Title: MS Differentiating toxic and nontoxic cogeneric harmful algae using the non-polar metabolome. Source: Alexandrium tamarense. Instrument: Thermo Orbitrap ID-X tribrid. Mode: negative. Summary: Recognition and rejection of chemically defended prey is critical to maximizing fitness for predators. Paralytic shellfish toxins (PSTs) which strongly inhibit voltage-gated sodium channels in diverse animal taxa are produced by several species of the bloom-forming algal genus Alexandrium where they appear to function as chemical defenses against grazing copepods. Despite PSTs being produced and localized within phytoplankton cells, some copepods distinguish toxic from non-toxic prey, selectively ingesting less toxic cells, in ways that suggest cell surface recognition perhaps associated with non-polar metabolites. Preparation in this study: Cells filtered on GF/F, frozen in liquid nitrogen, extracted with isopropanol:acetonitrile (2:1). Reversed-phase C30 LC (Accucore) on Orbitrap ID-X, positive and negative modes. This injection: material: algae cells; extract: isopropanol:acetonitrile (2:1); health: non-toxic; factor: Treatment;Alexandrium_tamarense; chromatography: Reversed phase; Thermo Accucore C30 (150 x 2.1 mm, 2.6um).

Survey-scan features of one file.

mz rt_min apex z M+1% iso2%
723.484 2.93 2.8e5 1 51 -
874.569 2.93 1.7e5 - - -
1633.047 2.93 1.5e5 1 142 -
709.407 2.93 1.5e5 1 60 -
1824.135 2.93 1.4e5 - - -
491.342 2.93 1.1e5 - - -
678.495 2.94 2.6e5 - - -
770.543 2.94 1.1e5 - - -
825.416 2.94 1.1e5 - - -
1000.539 2.94 1.1e5 - - -
895.590 2.95 4.8e5 1 54 -
898.627 2.95 3.5e5 1 59 -
887.499 2.95 2.9e5 1 76 -
1002.689 2.95 1.9e5 1 80 -
772.491 2.95 1.7e5 - - -
259.002 2.95 1.1e5 - - -
1112.923 2.95 1.1e5 - - -
403.346 2.96 3.1e5 1 26 33
481.363 2.96 2.8e5 - - -
1212.916 2.96 2.7e5 - - -
355.285 2.96 2.5e5 - - -
527.353 2.96 2.4e5 1 32 -
781.752 2.96 2.3e5 - - -
894.551 2.96 2.0e5 1 69 -
867.559 2.96 2.0e5 1 48 -
1262.913 2.96 1.7e5 - - -
159.975 2.96 1.6e5 - - -
1162.920 2.96 1.5e5 - - -
932.551 2.96 1.5e5 - - -
670.482 2.96 1.5e5 - - -
794.489 2.96 1.4e5 - - -
453.359 2.96 1.3e5 - - -
373.010 2.96 1.3e5 - - -
696.514 2.96 1.2e5 - - -
732.467 2.96 1.2e5 - - -
677.434 2.96 1.1e5 - - -
764.532 2.97 6.1e5 1 52 13
883.483 2.97 3.8e5 1 58 -
465.432 2.97 3.6e5 1 27 -
623.453 2.97 2.9e5 1 51 -
462.359 2.97 2.6e5 - - -
805.467 2.97 2.1e5 - - -
664.479 2.97 2.0e5 1 45 -
790.499 2.97 1.9e5 - - -
778.457 2.97 1.9e5 1 36 -
712.500 2.97 1.5e5 1 46 -
686.477 2.97 1.4e5 1 53 -
1016.551 2.97 1.3e5 - - -
793.454 2.97 1.3e5 1 68 -
1050.690 2.97 1.2e5 - - -
749.452 2.97 1.1e5 - - -
806.564 2.98 5.6e5 1 48 13
667.396 2.98 3.9e5 1 46 -
769.465 2.98 2.5e5 1 47 -
789.480 2.98 1.4e5 1 68 -
787.522 2.98 1.2e5 - - -
810.484 2.98 1.1e5 - - -
814.548 2.99 4.3e5 1 64 26
827.496 2.99 3.5e5 1 49 25
776.532 2.99 1.8e5 1 61 -
668.511 2.99 1.5e5 - - -
866.495 2.99 1.0e5 - - -
789.495 3.00 3.6e5 - - -
856.485 3.00 3.1e5 1 55 -
1609.992 3.00 2.7e5 1 85 54
495.443 3.00 2.5e5 1 31 -
1265.983 3.00 1.1e5 - - -
861.593 3.00 6.7e5 - - -
796.559 3.00 3.8e5 1 51 -
793.490 3.00 3.0e5 1 63 -
926.601 3.00 2.6e5 1 57 -
832.615 3.00 1.6e5 - - -
231.932 3.00 1.5e5 - - -
846.461 3.00 1.3e5 - - -
1701.978 3.00 1.2e5 - - -
346.177 3.01 2.1e5 - - -
883.627 3.01 1.7e5 1 58 -
1052.537 3.01 1.7e5 1 95 -
1587.989 3.01 1.6e5 1 94 -
535.474 3.01 1.1e5 - - -
195.811 3.02 4.3e5 - - -
695.510 3.02 3.6e5 - - -
618.458 3.02 3.0e5 - - -
828.519 3.02 2.8e5 1 55 -
773.500 3.02 2.0e5 1 60 -
1676.980 3.02 1.6e5 - - -
905.471 3.02 1.5e5 - - -
1776.006 3.02 1.3e5 1 132 87
301.217 3.02 1.3e5 - - -
940.513 3.03 4.2e5 1 38 -
689.463 3.03 3.1e5 1 40 -
517.267 3.03 2.3e5 - - -
1005.502 3.03 1.6e5 1 71 -
867.490 3.03 1.5e5 - - -
865.491 3.03 1.2e5 - - -
1765.952 3.03 1.1e5 - - -
941.517 3.04 1.9e5 - - -
702.444 3.04 1.7e5 - - -
1532.954 3.04 1.1e5 - - -
795.469 3.04 1.0e5 - - -
1051.255 3.05 3.3e5 1 33 -
1771.113 3.05 2.4e5 1 138 53
1870.137 3.05 1.3e5 1 57 -
803.495 3.05 1.2e5 - - -
1686.081 3.05 1.2e5 - - -
550.413 3.05 1.1e5 - - -
846.574 3.06 6.2e5 1 64 18
897.570 3.06 2.2e5 1 34 -
735.469 3.06 1.8e5 1 61 -
1044.604 3.06 1.7e5 - - -
883.522 3.06 1.4e5 - - -
766.451 3.06 1.2e5 - - -
759.482 3.06 1.0e5 - - -
958.567 3.07 1.4e5 1 50 -
966.587 3.07 1.3e5 - - -
1823.203 3.07 1.1e5 - - -
883.483 3.08 3.7e5 1 48 -
791.496 3.08 3.6e5 1 42 -
764.436 3.08 3.2e5 1 43 26
931.689 3.08 2.6e5 1 54 -
785.485 3.08 2.0e5 1 52 -
1312.910 3.08 1.4e5 - - -
341.004 3.08 1.2e5 - - -
621.391 3.08 1.2e5 - - -
669.412 3.08 1.1e5 - - -
1362.907 3.08 1.1e5 - - -
781.478 3.09 5.2e5 1 40 -
832.513 3.09 5.1e5 1 63 -
832.476 3.09 3.3e5 - - -
668.466 3.09 3.1e5 - - -
502.355 3.09 2.7e5 - - -
771.443 3.09 2.4e5 - - -
663.401 3.09 2.2e5 1 65 -
1062.926 3.09 2.0e5 - - -
859.546 3.09 2.0e5 - - -
666.495 3.09 1.9e5 1 39 -
814.530 3.09 1.8e5 - - -
695.428 3.09 1.7e5 - - -
881.575 3.09 1.7e5 1 51 -
697.490 3.09 1.6e5 - - -
1000.556 3.09 1.5e5 - - -
927.617 3.09 1.5e5 - - -
671.428 3.09 1.5e5 - - -
667.396 3.09 1.4e5 - - -
683.428 3.09 1.3e5 1 46 -
670.463 3.09 1.3e5 - - -
770.439 3.09 1.3e5 - - -
681.412 3.09 1.3e5 - - -
758.439 3.09 1.2e5 - - -
673.468 3.09 1.2e5 - - -
985.482 3.09 1.2e5 1 55 -
727.454 3.09 1.2e5 - - -
929.473 3.09 1.2e5 1 65 -
367.241 3.09 1.2e5 - - -
469.030 3.09 1.1e5 - - -
725.439 3.09 1.1e5 - - -
805.467 3.09 1.0e5 - - -
387.026 3.09 1.0e5 - - -
792.473 3.10 3.9e5 1 45 -
772.455 3.10 2.5e5 1 62 -
804.481 3.10 2.4e5 1 44 -
848.505 3.10 2.0e5 1 62 -
965.529 3.10 1.7e5 - - -
1136.634 3.10 1.4e5 1 78 -
951.549 3.10 1.4e5 - - -
979.544 3.10 1.4e5 1 88 -
1448.087 3.10 1.3e5 - - -
723.459 3.10 1.1e5 - - -
786.471 3.10 1.1e5 - - -
384.190 3.10 1.1e5 - - -
858.501 3.11 6.8e5 1 63 28
834.484 3.11 3.7e5 - - -
283.265 3.11 3.3e5 - - -
855.595 3.11 3.1e5 1 46 -
861.513 3.11 1.8e5 1 58 -
1687.094 3.11 1.8e5 1 136 -
1774.132 3.11 1.4e5 - - -
937.534 3.11 1.1e5 - - -
669.404 3.11 6.3e5 1 30 -
953.494 3.11 2.5e5 - - -
800.450 3.11 2.3e5 1 70 -
1003.530 3.11 2.3e5 1 73 -
795.506 3.11 2.1e5 1 54 -
834.607 3.11 1.8e5 - - -
1612.007 3.11 1.6e5 1 97 -
1045.591 3.11 1.5e5 - - -
405.017 3.11 1.2e5 - - -
878.517 3.11 1.2e5 - - -
672.498 3.11 1.0e5 - - -
987.535 3.12 4.9e5 1 65 15
969.524 3.12 3.7e5 1 83 27
896.517 3.12 3.4e5 1 65 -
173.435 3.12 3.3e5 - - -
744.460 3.12 2.9e5 1 48 -
700.492 3.12 2.2e5 1 35 -
941.505 3.12 2.1e5 - - -
1046.595 3.12 2.0e5 - - -
830.498 3.12 1.7e5 1 76 -
655.422 3.12 1.4e5 - - -
703.456 3.12 1.3e5 1 41 -
1080.781 3.12 1.2e5 - - -
1001.560 3.12 1.2e5 - - -
301.217 3.12 1.2e5 - - -
1593.021 3.12 1.1e5 1 55 -
669.453 3.12 1.1e5 - - -
1673.100 3.13 6.1e5 1 103 67
696.542 3.13 4.0e5 1 53 -
1253.773 3.13 3.4e5 1 94 47
704.495 3.13 2.6e5 1 38 -
897.643 3.13 2.5e5 1 75 -
829.512 3.13 1.3e5 1 71 96
776.486 3.13 1.3e5 - - -
740.458 3.13 1.2e5 - - -
1663.094 3.14 2.8e5 1 107 70
641.417 3.14 1.2e5 - - -
593.406 3.15 6.5e5 1 41 -
616.466 3.15 1.8e5 - - -
1609.995 3.15 1.5e5 1 129 -
944.572 3.15 1.3e5 1 43 -
1559.981 3.16 6.3e5 1 95 47
615.463 3.16 2.6e5 - - -
741.471 3.16 2.5e5 1 34 -
1055.596 3.16 2.0e5 1 90 -
1595.054 3.17 2.8e5 1 97 45
1585.049 3.17 1.5e5 1 91 -
1527.944 3.18 5.9e5 1 68 31
197.808 3.18 5.8e5 - - -
195.811 3.18 5.0e5 - - -
879.503 3.18 4.6e5 1 59 16
831.455 3.18 3.7e5 1 57 -
409.311 3.18 3.5e5 1 31 -
199.805 3.18 3.0e5 - - -
768.527 3.18 3.0e5 1 56 -
1131.667 3.18 1.9e5 1 70 -
728.460 3.18 1.2e5 - - -
911.586 3.19 2.3e5 1 52 31
950.529 3.19 2.3e5 1 58 20
693.418 3.19 2.0e5 1 48 -
887.532 3.19 1.9e5 - - -
885.537 3.19 1.4e5 1 46 -
807.483 3.20 5.9e5 1 58 29
666.495 3.20 5.6e5 1 34 12
858.574 3.20 4.1e5 1 56 -
789.483 3.20 3.4e5 - - -
1590.026 3.20 3.3e5 1 88 50
595.411 3.20 2.1e5 - - -
769.465 3.20 2.0e5 1 40 -
914.579 3.20 1.9e5 1 60 -
711.505 3.20 1.6e5 1 35 -
485.433 3.20 1.5e5 - - -
239.060 3.20 1.5e5 - - -
885.499 3.21 5.6e5 1 54 -
1143.633 3.21 3.9e5 1 68 23
981.580 3.21 1.4e5 1 42 -
949.534 3.21 1.1e5 - - -
1635.065 3.22 4.3e5 - - -
816.481 3.22 3.0e5 - - -
1265.983 3.22 1.1e5 - - -
832.512 3.23 2.4e5 1 58 -
1065.271 3.23 2.4e5 1 49 -
856.554 3.23 1.6e5 - - -
685.443 3.23 1.2e5 - - -
788.486 3.23 5.7e5 1 42 -
856.561 3.23 1.4e5 - - -
459.327 3.23 1.1e5 - - -
984.583 3.24 5.5e5 1 67 25
869.612 3.24 2.2e5 1 53 -
565.520 3.24 1.6e5 - - -
1709.115 3.24 1.4e5 1 79 -
856.573 3.25 1.2e5 1 65 -
818.496 3.26 6.0e5 1 45 -
772.491 3.27 1.7e5 - - -
756.542 3.29 2.5e5 - - -
809.963 3.30 1.1e5 - - -
1639.094 3.31 1.7e5 1 90 54
790.548 3.31 1.6e5 1 75 -
609.427 3.31 1.4e5 - - -
756.522 3.31 1.3e5 - - -
791.488 3.32 2.4e5 1 44 -
756.532 3.32 2.4e5 1 55 25
809.536 3.32 1.8e5 1 42 -
1422.994 3.32 1.5e5 1 91 47
650.500 3.32 1.4e5 - - -
1657.121 3.32 1.3e5 1 56 -
884.551 3.34 6.4e5 1 54 22
779.487 3.34 2.0e5 1 60 -
760.559 3.34 1.6e5 1 64 -
1017.545 3.34 1.6e5 1 60 -
549.433 3.34 1.3e5 - - -
487.020 3.34 1.3e5 - - -
830.495 3.34 1.2e5 1 51 -
634.505 3.34 1.2e5 - - -
714.472 3.34 1.2e5 - - -
757.545 3.34 1.1e5 - - -
930.543 3.34 1.1e5 1 53 -
423.007 3.34 1.0e5 - - -
789.483 3.35 5.0e5 1 39 -
985.519 3.35 4.6e5 1 61 22
860.590 3.35 2.2e5 - - -
1587.064 3.35 1.6e5 1 108 -
1539.061 3.35 1.4e5 1 86 -
405.017 3.35 1.2e5 - - -
323.013 3.35 1.1e5 - - -
813.480 3.35 7.0e5 1 61 -
811.465 3.35 4.9e5 - - -
841.511 3.35 3.6e5 - - -
975.533 3.35 2.8e5 - - -
625.422 3.35 2.0e5 1 55 -
839.497 3.35 1.7e5 - - -
955.564 3.36 4.3e5 1 49 19
670.482 3.36 1.9e5 - - -
641.418 3.36 1.3e5 1 33 -
667.479 3.37 6.4e5 1 56 12
1559.066 3.37 4.7e5 1 112 64
755.487 3.37 1.4e5 - - -
821.553 3.37 1.2e5 1 43 -
1085.690 3.37 1.1e5 - - -
1001.514 3.38 3.3e5 1 75 28
999.535 3.38 1.4e5 1 77 -
880.595 3.38 1.3e5 1 56 -
901.494 3.38 1.3e5 1 76 -
718.511 3.39 6.6e5 1 43 11
981.580 3.39 4.8e5 1 69 24
823.477 3.39 2.9e5 1 48 -
231.932 3.39 2.2e5 - - -
1019.614 3.39 1.6e5 1 53 -
842.460 3.39 1.3e5 1 53 -
191.020 3.39 1.2e5 - - -
519.374 3.39 1.1e5 - - -
741.471 3.39 1.1e5 - - -
1095.633 3.40 4.4e5 1 68 22
887.426 3.40 3.0e5 1 71 -
458.397 3.40 2.7e5 - - -
890.600 3.40 2.3e5 1 48 -
835.499 3.40 1.8e5 1 42 -
509.395 3.40 1.6e5 - - -
874.605 3.40 1.6e5 1 44 -
293.176 3.40 1.4e5 - - -
1598.995 3.40 1.4e5 - - -
827.786 3.41 6.3e5 1 53 31
863.564 3.41 3.9e5 1 47 -
1006.578 3.41 2.2e5 1 48 -
641.409 3.41 2.0e5 1 43 -
291.008 3.41 1.3e5 - - -
156.981 3.41 1.2e5 - - -
686.477 3.41 1.2e5 - - -
1624.050 3.41 1.1e5 1 89 -
579.416 3.41 1.1e5 - - -
455.014 3.41 1.0e5 - - -
861.585 3.42 6.3e5 1 71 19
793.511 3.42 3.5e5 1 49 -
949.534 3.42 3.0e5 1 59 24
971.554 3.42 2.7e5 1 44 -
533.389 3.42 2.3e5 - - -
672.488 3.42 2.2e5 1 44 -
1010.854 3.42 2.1e5 1 76 -
654.487 3.42 1.8e5 - - -
683.419 3.42 1.7e5 - - -
573.419 3.42 1.2e5 - - -
847.569 3.42 1.1e5 - - -
664.516 3.43 6.8e5 1 48 13
1283.701 3.43 6.0e5 1 64 30
792.526 3.43 5.3e5 1 45 33
792.563 3.43 3.9e5 1 59 -
602.446 3.43 3.6e5 1 24 -
888.570 3.43 2.2e5 1 52 -
159.975 3.43 2.2e5 - - -
680.430 3.43 1.9e5 - - -
756.543 3.43 1.6e5 - - -
849.518 3.43 1.2e5 - - -
1553.991 3.44 5.9e5 - - -
1555.997 3.44 2.5e5 - - -
507.479 3.44 1.9e5 - - -
1539.063 3.45 2.5e5 1 99 -
1385.000 3.45 2.3e5 1 74 -
822.537 3.45 1.3e5 - - -
743.487 3.45 1.1e5 - - -
834.595 3.46 5.8e5 1 58 -
1015.529 3.46 2.9e5 - - -
1580.006 3.46 2.5e5 1 73 -
1157.718 3.46 2.3e5 1 54 -
851.564 3.46 1.9e5 - - -
807.574 3.46 1.3e5 - - -
1632.005 3.46 1.2e5 1 114 -
770.495 3.46 1.2e5 - - -
1001.550 3.47 3.4e5 1 54 -
173.435 3.47 2.7e5 - - -
1603.063 3.47 2.4e5 - - -
1537.049 3.47 2.3e5 - - -
763.465 3.47 2.1e5 - - -
807.538 3.47 1.9e5 - - -
1614.027 3.47 1.8e5 1 71 -
777.252 3.47 1.6e5 - - -
805.561 3.47 1.6e5 - - -
835.477 3.47 1.4e5 - - -
640.461 3.47 1.3e5 - - -
868.595 3.47 5.7e5 1 76 -
713.485 3.47 2.1e5 - - -
753.979 3.47 1.6e5 - - -
824.590 3.47 1.3e5 - - -
